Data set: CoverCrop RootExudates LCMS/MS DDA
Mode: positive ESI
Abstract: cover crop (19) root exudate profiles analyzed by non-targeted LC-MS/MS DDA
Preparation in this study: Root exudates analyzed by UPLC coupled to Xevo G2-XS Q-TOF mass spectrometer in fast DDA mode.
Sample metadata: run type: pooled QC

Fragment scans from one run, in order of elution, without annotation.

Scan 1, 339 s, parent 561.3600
207.0758:51 210.1492:56 247.2103:62 289.1243:81 292.1612:64 311.2408:49 317.1826:64 340.2616:100 367.2014:63 368.2326:73 374.2729:100 424.9744:99 448.6900:55 459.2074:62 462.3273:86 511.8530:63 512.8837:73 538.3281:59

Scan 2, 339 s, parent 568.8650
210.1463:57 213.1677:64 214.1848:67 245.1799:56 296.1144:56 340.6756:58 341.2352:86 341.2589:82 350.0663:60 353.1951:92 371.1900:57 445.3027:100 484.7160:99 511.8617:61 536.4215:85 546.8642:58 547.3165:69 560.3573:65

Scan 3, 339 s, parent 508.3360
100.1192:21 114.0868:43 114.0926:100 209.1717:16 210.1535:16 227.1736:23 258.0737:16 266.1981:28 322.7487:27 341.2514:17 344.1086:26 352.2560:22 379.7675:18 380.2838:32 408.7853:37 416.8092:16 435.8205:38 508.3331:26

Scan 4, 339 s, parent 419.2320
96.0832:60 112.1149:72 128.0722:82 132.0961:58 149.0284:60 180.1062:100 207.1514:75 210.1481:60 213.0837:60 245.0533:66 273.1818:69 285.1899:60 289.1082:60 307.2506:58 338.2008:80 367.3340:68 379.1922:63 403.1939:88

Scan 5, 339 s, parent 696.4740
228.1589:4 358.2646:3 395.2895:4 436.3161:3 509.2186:3 574.3967:3 576.4504:5 587.3011:4 623.4639:3 630.9225:3 630.9633:4 646.9943:7 686.9796:8 687.4858:6 688.0201:3 688.5118:3 693.5222:3 696.4841:100

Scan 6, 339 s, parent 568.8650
200.1302:29 228.1575:23 306.1407:29 311.0788:37 371.3112:20 382.2038:21 406.3176:57 417.7637:58 432.0933:46 456.2014:22 464.8502:21 472.2141:24 511.8704:100 517.2960:36 524.3906:24 529.3260:28 531.2063:31 537.9133:21

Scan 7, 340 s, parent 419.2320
114.0966:80 153.1518:31 178.1319:65 196.1628:36 196.1721:51 206.1397:43 207.0641:28 208.1347:31 226.2032:36 227.1786:31 233.1294:33 246.1906:57 270.1930:30 274.7002:52 278.1007:34 287.7161:38 300.6783:100 361.1650:29

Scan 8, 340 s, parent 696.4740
114.0946:32 177.1209:26 340.2801:26 439.1771:28 454.2110:69 476.7544:36 492.2869:38 565.3432:40 567.4277:42 572.7829:30 586.2797:36 623.4833:35 623.9606:83 657.9092:30 686.9996:51 687.4902:100 688.2957:32 688.4946:42

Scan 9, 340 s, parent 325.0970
95.0831:49 123.0836:70 189.0557:52 192.0806:57 207.8340:52 213.1950:100 221.1125:71 221.1545:48 237.0837:57 241.1506:48 243.0902:56 243.1053:48 244.1750:73 246.0732:62 251.0880:65 256.1395:73 265.1374:49 272.1813:65

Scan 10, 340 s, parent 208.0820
84.9598:100 85.9748:3 91.0536:3 121.1114:2 123.0790:4 137.0509:5 152.0430:2 152.0644:7 152.0725:4 165.0710:8 166.0685:3 191.1356:3 192.0754:5 192.0836:4 192.0952:3 193.0914:41 194.0947:4 206.0915:2

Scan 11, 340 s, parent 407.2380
114.0931:8 114.1034:3 155.1290:2 158.0929:2 175.1157:2 175.1250:6 210.1512:2 233.1546:100 234.1550:8 234.1671:4 389.2543:3 390.2366:2 390.2527:2

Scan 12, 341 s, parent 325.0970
109.0651:36 112.1109:37 114.1015:60 136.9870:43 143.0896:47 147.0895:63 149.0231:51 157.0652:50 162.0678:45 171.0920:36 174.0667:62 197.1291:45 209.1154:38 213.2016:52 222.0414:37 225.1119:64 251.0922:100 256.2370:37

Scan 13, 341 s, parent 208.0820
65.0432:3 84.9601:100 94.0371:3 119.0965:2 165.0687:5 192.0841:3 193.0887:12 194.0886:3

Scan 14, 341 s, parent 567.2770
114.0988:34 153.0616:18 199.1010:42 200.1298:16 309.2493:21 348.2617:28 353.9037:17 375.2824:26 410.2901:30 435.1756:24 454.8740:37 465.3178:27 491.3154:19 506.8093:17 511.8698:69 512.3823:16 525.7458:17 538.2986:100

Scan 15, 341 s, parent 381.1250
111.0953:78 113.0245:67 114.0911:77 121.1024:52 127.0122:73 132.0634:62 149.1011:68 165.1306:50 169.1466:65 170.0106:48 182.1013:50 205.1172:49 207.0595:57 207.1362:62 230.0617:49 243.1114:80 243.1276:100 273.0933:51

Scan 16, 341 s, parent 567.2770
114.0920:23 135.0800:24 220.1862:24 287.1803:23 325.1134:24 325.2555:54 331.7612:48 341.2438:36 424.3258:26 427.3392:31 439.2411:23 471.9380:26 473.8154:45 501.8460:38 504.3628:53 511.8594:100 523.1843:26 538.2931:25

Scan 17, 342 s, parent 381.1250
79.0548:100 128.1473:97 130.0554:65 135.1151:61 199.1835:71 212.0232:60 217.0539:67 221.1356:60 223.1327:56 231.0493:56 243.1290:57 253.1159:82 257.1997:60 263.1322:63 302.7006:85 322.1555:61 337.1749:56 347.2219:60

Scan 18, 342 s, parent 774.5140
738.1018:1 765.2054:1 765.5521:1 774.5206:100

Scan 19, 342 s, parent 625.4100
244.1670:65 244.1779:49 289.2335:83 361.6824:71 369.7737:51 452.2438:64 490.2829:56 495.9929:100 525.0966:66 525.3846:63 568.4059:67 568.4296:57 585.4526:77 590.7709:53 596.8589:71 603.4699:51 608.4465:50 616.9295:54

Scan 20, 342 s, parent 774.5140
618.8111:1 774.5233:100

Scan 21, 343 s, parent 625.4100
278.1259:70 303.2408:36 314.1352:100 432.3353:78 439.2762:44 462.2379:37 479.2326:57 503.8711:44 523.6074:80 531.9304:61 538.3995:37 551.0399:35 563.1047:44 568.4024:40 568.9213:45 576.7449:54 583.3994:97 583.8729:67

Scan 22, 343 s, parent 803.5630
368.1425:1 435.0717:1 452.3087:1 491.8047:1 504.8128:1 518.3625:3 527.7574:1 593.1692:1 615.3664:1 618.2490:2 634.3358:1 651.7438:1 726.7545:1 727.4394:1 774.8762:1 782.3144:1 795.7956:1 803.5659:100

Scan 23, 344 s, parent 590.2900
114.0914:32 114.0984:30 157.0512:39 228.1649:29 246.1741:31 278.1524:27 340.6931:81 347.0752:36 375.2809:33 400.8011:27 445.3555:61 468.2589:29 484.3510:100 519.8345:42 572.3948:72 573.1536:40 576.9034:35 581.4264:34

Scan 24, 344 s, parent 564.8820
114.0943:84 335.7576:46 341.2499:58 379.2875:88 379.7771:61 408.2870:83 412.3206:62 435.8235:70 436.3206:70 436.3383:34 436.8078:35 444.3225:40 464.8351:71 465.3256:43 492.3696:56 492.8571:100 492.8772:60 501.3947:41

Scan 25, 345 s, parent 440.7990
114.0901:60 196.1708:51 206.1616:33 209.1651:36 210.1516:49 213.1955:30 220.1933:39 228.1606:44 268.2146:100 268.7226:79 276.7302:33 276.7432:87 293.2326:31 309.2319:38 316.2193:38 322.2385:32 340.2675:39 423.2494:28

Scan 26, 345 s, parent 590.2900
89.0567:31 114.0893:46 133.0875:63 191.1002:47 275.0995:40 341.2573:29 354.2510:83 397.2545:38 425.8232:36 435.1037:37 488.0280:30 500.0774:32 502.9806:54 519.9892:42 532.3955:65 540.8306:32 554.6755:41 568.2898:100

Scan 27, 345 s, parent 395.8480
99.1074:87 114.0930:97 115.0941:37 127.0786:31 133.0866:32 156.1017:37 157.9661:38 162.9554:48 221.1198:57 266.2312:71 275.0663:100 282.2568:37 283.1562:34 293.1326:45 303.2573:89 309.1327:34 316.9785:32 337.1726:34

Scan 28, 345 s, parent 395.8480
112.1110:98 114.0882:44 114.0958:100 129.0533:38 138.0302:37 196.1827:43 201.1021:53 203.0918:37 212.0722:45 239.0883:54 259.0939:60 263.0273:38 266.2123:60 268.0753:40 295.1786:42 311.1228:60 321.1398:52 337.1402:43

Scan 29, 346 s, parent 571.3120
99.0554:30 144.0734:27 151.1294:24 166.0871:19 191.1046:22 200.1756:23 221.1453:22 238.0878:26 256.1972:20 282.1626:19 344.0993:36 389.8119:27 442.8447:34 452.3136:22 476.2975:25 496.7603:33 507.9105:23 571.3176:100

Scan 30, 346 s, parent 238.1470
83.0847:30 93.0665:20 93.0729:30 110.0988:100 110.1041:29 138.0911:29 139.0222:26 194.1014:29 195.1027:37 195.1164:20 195.1280:41 208.1181:23 209.1201:26 210.1234:19 222.1290:53 223.1294:51 223.1389:65 225.1598:25

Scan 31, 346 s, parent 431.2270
89.0654:10 110.0615:10 114.0914:29 123.0455:9 125.0980:8 133.0924:13 150.0260:9 208.0738:25 213.2044:11 237.1613:13 261.1158:10 352.2244:11 385.1413:14 391.1814:11 403.0921:19 410.2574:9 414.2457:8 431.2248:100

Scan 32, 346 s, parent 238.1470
79.0580:13 90.9716:11 110.0951:18 111.0808:17 128.1115:11 182.1011:21 194.0979:20 195.1010:12 196.1059:12 196.1175:12 208.1139:25 209.1287:10 210.1236:16 210.1828:13 222.1295:19 223.1373:100 224.1507:26 225.1539:12

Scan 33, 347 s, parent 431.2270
114.0933:42 114.1054:14 131.1275:13 143.0945:21 149.0325:31 186.1179:21 207.0716:24 226.1954:11 228.1564:12 256.1674:11 266.9966:13 303.1675:18 305.1708:16 326.2785:11 349.1845:11 374.1300:11 388.8173:12 431.2265:100

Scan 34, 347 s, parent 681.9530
256.2141:62 325.0442:56 341.2599:100 386.0049:55 411.8161:97 443.3588:66 451.1977:56 495.2507:55 503.1682:73 564.4132:53 582.4152:69 582.6999:87 624.9579:52 628.6561:61 637.0913:62 652.6724:56 652.8491:64 664.3662:77

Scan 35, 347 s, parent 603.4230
226.0579:52 297.0864:52 325.2640:56 340.7708:65 409.3177:54 418.8189:54 424.8251:74 424.8438:55 425.8380:74 444.8402:50 487.2133:100 487.8666:58 505.3945:51 554.8764:58 585.9417:54 594.4486:58 594.9651:63 596.3948:51

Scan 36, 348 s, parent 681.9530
241.1609:48 336.7286:77 346.1127:52 348.2165:72 385.2018:50 427.2885:58 467.2895:55 469.1887:55 475.8473:53 498.7705:55 546.9163:100 576.4021:88 584.1062:52 604.9233:65 609.9332:65 625.9800:92 630.1224:62 659.3373:48

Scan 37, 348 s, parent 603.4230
114.0916:83 224.1622:45 244.2102:48 336.2402:59 361.3112:63 397.3190:88 477.3340:55 481.3577:59 523.4046:62 531.9057:56 538.4172:47 546.3942:60 582.2823:58 582.4277:59 586.3334:100 594.4405:49 594.9239:57 594.9491:58

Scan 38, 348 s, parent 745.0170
129.1032:1 199.0135:2 298.3612:1 370.2866:1 379.1777:1 402.2325:1 417.0821:1 452.1744:1 471.6580:2 564.4056:1 582.6477:1 695.4718:1 703.9573:1 726.7264:1 727.8076:1 731.5238:1 739.6987:1 745.0256:100

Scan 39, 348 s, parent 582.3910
80.0539:39 87.0473:27 102.0649:31 102.0712:32 124.0832:30 133.0879:100 146.1012:41 210.1598:48 366.1237:36 369.2424:30 401.1413:24 410.2991:51 444.8260:28 451.3412:25 456.6969:41 458.9958:24 476.8448:35 546.0417:32

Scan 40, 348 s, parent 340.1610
110.0621:9 112.1128:43 114.0930:19 122.0211:42 122.0275:41 135.1226:15 149.0243:11 149.0673:11 163.0760:8 177.0567:8 202.9076:7 204.1048:14 228.1622:8 240.1029:100 253.9982:8 305.1825:9 322.1813:31 323.1898:8

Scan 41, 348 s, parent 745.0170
133.1016:1 297.0771:1 364.1453:1 416.7640:1 470.9675:1 481.1242:1 500.2923:1 515.6230:3 603.0336:1 641.4766:1 655.9653:1 667.0176:1 716.4316:3 716.4537:1 724.5443:1 736.3207:1 736.4059:1 745.0256:100

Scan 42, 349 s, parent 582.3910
89.0606:48 89.0668:46 102.0740:32 124.0817:34 133.0849:49 133.0926:100 177.1243:50 184.1439:34 204.0770:39 210.1503:69 323.1549:32 338.7118:65 454.3353:35 454.8369:31 459.8662:51 493.7080:32 518.8704:66 572.8913:49

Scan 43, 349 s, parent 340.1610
111.0469:6 112.1093:9 112.1171:11 114.0964:7 115.0941:6 122.0246:67 123.0417:7 156.0300:9 177.1385:7 177.1670:11 202.0557:8 210.2599:6 240.1038:100 240.1983:6 257.1381:7 285.1541:8 322.1675:12 322.1889:23

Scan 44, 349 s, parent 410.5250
114.0884:42 114.0959:100 149.0347:53 152.1099:72 154.1240:53 181.0687:49 218.1231:41 220.1865:51 230.2183:41 240.2015:64 265.0920:44 309.2553:42 315.2162:90 339.2019:58 346.2507:68 365.1476:38 371.1679:46 398.3153:53

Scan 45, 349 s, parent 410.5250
95.0879:36 100.1152:47 114.0901:94 121.1029:49 130.0682:36 182.1551:63 192.1491:66 199.1556:75 209.1620:51 223.1490:53 245.1454:38 248.1427:47 293.0206:38 303.2473:81 307.2295:49 308.2869:100 333.2699:45 353.3000:37

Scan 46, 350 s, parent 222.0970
91.0551:10 97.0034:7 116.0575:9 136.0226:9 150.0362:9 150.0717:8 151.0408:11 152.0379:8 166.0842:8 178.0511:30 181.0631:9 181.0948:13 191.0729:8 194.0963:9 206.0946:13 207.1054:100 208.1070:12 220.1120:17

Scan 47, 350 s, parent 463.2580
97.8733:33 105.0797:33 114.0919:100 155.1261:42 157.1522:46 207.0672:68 212.9239:46 213.1914:37 220.1342:80 307.1577:43 315.1631:44 338.9150:46 339.2723:38 349.1138:33 368.2482:34 380.7477:45 381.1614:40 391.1982:43

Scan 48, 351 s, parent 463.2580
114.0938:81 196.1736:35 207.0999:36 210.1491:69 210.1987:41 225.1828:100 232.8701:45 305.2501:60 309.1776:40 310.9293:82 337.1465:41 338.2408:50 338.7592:40 366.2056:38 395.2237:56 405.2267:42 407.2543:35 446.2223:38

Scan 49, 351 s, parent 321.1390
91.0589:9 113.0689:23 127.8698:9 135.0848:11 139.0074:9 204.1326:11 215.1454:9 220.1261:10 221.1652:100 233.1519:9 233.1625:15 239.0872:17 239.1803:80 239.1939:23 280.1678:9 305.1710:13 309.3420:9 315.2349:9

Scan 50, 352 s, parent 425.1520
100.1149:33 109.0674:37 112.1118:51 114.0916:53 180.1189:37 182.1562:31 191.1400:69 196.1679:37 203.0973:31 204.9783:42 209.0755:46 209.1763:45 241.1108:34 246.2196:90 287.1457:100 341.2445:34 379.2480:74 396.3109:31

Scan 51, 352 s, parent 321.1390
81.0694:9 113.1091:10 121.1040:11 148.1208:12 167.0703:17 178.0981:9 191.1074:9 203.0412:10 221.1609:100 221.1733:21 226.0912:11 233.1562:22 239.0962:19 239.1706:60 239.1895:11 250.2238:17 259.1626:10 275.1697:19

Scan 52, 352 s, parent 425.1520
100.1127:31 112.0819:39 114.0898:100 114.0961:44 126.0957:36 128.1128:33 169.0658:28 210.1492:48 210.1758:55 220.9571:32 247.1509:31 273.1015:37 288.1436:33 329.2101:31 335.1987:29 384.2772:42 408.2220:34 425.1550:45

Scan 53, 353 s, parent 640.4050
122.0252:49 136.0836:45 215.1066:51 238.0751:39 350.2689:39 363.1323:42 363.1627:40 387.4246:51 410.9288:53 430.0346:39 459.1703:42 526.4967:48 537.3399:44 583.1909:39 617.4194:39 618.3097:68 625.4313:96 632.4150:100

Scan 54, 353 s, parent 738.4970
157.1438:44 282.1788:36 405.6598:42 421.2475:44 551.1113:79 573.0742:58 594.7661:67 596.2687:40 608.9697:84 616.9297:51 635.4765:100 642.4277:46 657.6974:65 674.9482:36 675.3239:36 711.1589:55 718.0572:62 729.9584:52

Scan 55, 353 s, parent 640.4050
128.0736:46 202.0934:38 259.0732:50 314.1580:43 363.1423:58 394.0947:38 445.7036:38 466.1146:89 510.3681:41 549.1946:39 553.3625:49 573.2846:100 597.3127:99 598.8915:51 618.4478:39 620.8225:76 623.3167:49 635.7803:49

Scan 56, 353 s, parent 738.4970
120.9717:36 262.1843:35 327.2013:43 387.0774:42 407.7480:42 538.3995:48 543.7015:52 577.1451:36 589.3258:42 620.2916:35 644.4359:46 656.1724:62 663.9813:36 690.3492:100 707.2676:49 709.0798:47 716.9651:65 729.5591:65

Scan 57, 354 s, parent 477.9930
96.0806:12 100.1106:19 114.0869:12 114.0948:27 154.1220:17 196.1721:16 207.0646:41 210.1478:17 215.0514:14 217.1165:16 261.2033:11 265.1006:23 265.1109:100 268.7206:12 305.2520:12 359.2924:15 427.3109:16 442.3064:14

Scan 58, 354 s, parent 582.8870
100.1186:100 127.1245:46 221.1168:49 266.1191:62 268.7034:72 342.2143:43 360.7646:46 383.1257:45 395.2426:78 400.0947:58 408.7693:40 416.3308:48 435.3276:52 437.2352:41 441.3302:44 482.3174:40 519.3499:46 552.9040:40

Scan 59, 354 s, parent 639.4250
108.0581:7 114.0910:11 133.0685:9 358.1340:12 376.2242:8 397.8571:10 445.9390:8 453.3499:10 511.2448:10 526.2799:17 531.3845:10 575.9087:10 587.8982:21 594.9087:7 594.9450:17 603.3218:8 605.7720:8 639.4210:100

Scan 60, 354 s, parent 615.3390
114.0932:51 144.0751:58 341.2466:96 361.1457:84 429.2932:47 438.8355:51 446.3597:59 448.4281:80 481.3643:100 485.2260:47 503.3842:67 515.3248:60 521.8239:100 539.4399:71 552.4573:51 561.2928:58 566.7505:57 580.4189:58

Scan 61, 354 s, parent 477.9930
98.0983:10 114.0922:35 155.1445:10 156.1374:9 196.1738:9 207.0651:10 209.1734:22 220.1951:11 255.2019:9 265.1092:100 267.7186:9 268.2112:13 268.7142:9 338.9398:13 392.2652:10 400.1808:9 440.3608:13 462.1763:12

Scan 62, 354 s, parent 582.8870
184.1726:10 210.1524:10 267.1311:7 418.8150:7 420.8932:8 425.8268:7 449.6544:7 488.3969:24 495.3377:17 501.3376:9 537.9205:21 547.3652:16 552.4595:10 553.4609:8 565.3931:8 574.3273:12 575.3665:12 582.8800:100

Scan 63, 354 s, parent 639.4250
112.1124:5 126.1009:9 351.2104:5 353.0889:7 427.3242:6 435.6587:5 482.3702:9 493.3321:5 506.8205:5 519.3533:7 525.2879:5 534.7947:5 539.8370:9 597.1754:5 622.3636:7 628.3257:14 634.7441:5 639.4197:100

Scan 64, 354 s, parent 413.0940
105.0309:57 105.0367:75 110.0638:19 111.0429:21 114.0887:66 129.0486:24 129.0558:33 135.0909:20 170.1220:44 170.9984:20 196.1109:19 203.0519:18 233.0333:21 291.0837:100 291.0971:93 293.1823:27 337.2472:18 382.1840:39

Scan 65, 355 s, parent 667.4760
135.0842:24 189.1393:40 341.2430:60 427.2011:21 472.3686:40 481.3676:26 495.3088:20 510.8958:34 538.4379:51 544.9022:24 552.7938:26 568.1404:21 577.6278:31 594.4521:26 594.9662:22 603.9691:20 658.4871:100 658.9767:46

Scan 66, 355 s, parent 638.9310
184.0804:39 245.2032:29 342.0222:28 351.6613:31 423.1395:62 426.3213:54 426.7336:32 482.7435:27 504.9107:70 566.8909:45 572.3596:37 579.7431:49 582.8433:34 588.3801:35 607.7485:50 629.8716:28 630.4626:96 630.5135:100

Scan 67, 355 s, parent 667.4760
333.7734:38 341.2410:35 472.8300:24 474.8767:31 588.6685:23 594.9504:25 594.9698:28 595.4598:26 600.4103:22 601.4570:33 617.4649:31 631.4377:29 634.3628:31 651.4731:20 657.9861:27 658.4871:42 658.5212:27 658.9932:100

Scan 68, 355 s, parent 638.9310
115.0654:52 206.1238:35 228.1586:41 244.1240:34 258.0683:42 274.1632:41 359.1529:37 370.0667:36 510.8796:39 580.8911:100 581.4282:41 582.8976:47 615.0120:41 617.9666:97 619.4104:45 629.9018:51 630.9440:35 633.7693:50

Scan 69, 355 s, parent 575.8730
100.1108:45 210.1465:43 298.0852:51 327.7558:62 396.3156:91 445.0653:52 464.8234:40 476.8662:45 498.2841:48 507.3762:72 519.3752:65 521.5546:44 534.6406:75 545.3929:100 555.3979:94 557.4366:70 568.3650:52 570.8344:53

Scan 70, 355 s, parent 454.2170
114.0915:74 114.0976:80 166.1297:37 184.1084:44 209.1614:35 210.1126:100 210.1559:58 224.1245:33 249.1833:39 259.1788:53 266.2101:37 290.6968:99 293.1691:47 322.2515:43 333.2665:64 393.1084:33 398.8363:39 437.2411:34

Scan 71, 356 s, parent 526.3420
98.0780:49 114.0949:73 180.1354:48 182.1137:55 199.0869:49 210.1494:65 210.1632:77 268.7186:100 284.1488:73 284.2279:86 325.7107:52 332.2419:48 398.2326:51 419.2159:82 435.3391:57 476.3220:52 504.3872:63 512.3709:55

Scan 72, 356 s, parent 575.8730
114.0908:39 155.1336:32 193.0915:36 324.7193:77 325.2676:51 343.3129:34 361.1996:38 384.0895:35 389.8080:100 433.2459:42 434.7030:32 451.2289:43 464.3372:28 511.8575:30 533.3631:38 535.2707:33 557.7124:34 568.7734:32

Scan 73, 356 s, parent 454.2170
114.0911:47 114.0966:100 117.0601:27 155.0692:22 196.1790:52 210.1436:37 213.2034:27 230.0425:28 267.1293:29 267.2100:31 269.1926:21 293.1714:40 295.2492:21 378.3083:22 405.6792:25 424.1986:23 436.3166:27 454.2161:43

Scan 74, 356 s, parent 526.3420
116.0745:39 147.0501:43 210.1478:42 213.1710:35 213.1980:48 228.1633:39 249.1468:36 284.2271:32 326.2599:65 342.2451:40 371.2924:39 388.7900:48 391.1931:34 425.2819:38 439.2347:44 465.8727:100 509.0898:37 509.2346:34
